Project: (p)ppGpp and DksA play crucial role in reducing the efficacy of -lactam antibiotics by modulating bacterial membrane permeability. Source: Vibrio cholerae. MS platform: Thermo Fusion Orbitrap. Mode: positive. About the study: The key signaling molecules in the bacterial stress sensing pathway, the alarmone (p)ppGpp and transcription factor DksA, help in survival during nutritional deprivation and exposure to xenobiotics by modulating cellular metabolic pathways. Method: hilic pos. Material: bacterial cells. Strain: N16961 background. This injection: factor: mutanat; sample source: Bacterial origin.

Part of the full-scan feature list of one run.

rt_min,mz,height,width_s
9.49,304.7480,5.9e3,325
9.49,347.3157,4.5e3,11
9.52,142.0350,1.2e4,686
9.52,394.6492,1.1e4,34
9.52,263.2494,9.7e3,53
9.52,288.2251,5.2e3,27
9.55,286.7767,4.7e3,34
9.55,246.7896,4.5e3,248
9.55,134.0812,4.5e3,105
9.58,195.1225,7.0e3,16
9.58,328.7356,5.5e3,152
9.58,510.6767,5.3e3,161
9.58,176.0230,4.3e3,18
9.58,112.0758,4.2e3,41
9.61,300.8117,5.4e3,37
9.61,251.9810,5.3e3,55
9.61,560.6297,4.8e3,82
9.61,486.5532,4.7e3,82
9.64,418.6757,4.3e3,23
9.67,255.2319,5.2e3,92
9.67,408.6261,5.1e3,151
9.70,166.0519,4.4e3,117
9.70,136.0758,4.3e3,62
9.73,222.1125,6.6e3,198
9.73,113.0711,4.2e3,43
9.76,290.8004,1.5e4,348
9.76,286.2378,6.0e3,21
9.76,684.5656,4.3e3,73
9.79,398.6441,4.2e3,14
9.82,175.1329,9.1e3,28
9.82,362.7145,6.7e3,138
9.82,251.2047,6.6e3,103
9.82,610.6331,5.6e3,87
9.82,380.6727,4.4e3,14
9.85,684.2031,7.8e3,48
9.88,137.0459,5.6e3,16
9.88,236.8315,4.7e3,136
9.88,269.2476,4.4e3,28
9.88,536.7005,4.4e3,25
9.91,562.6272,5.8e3,103
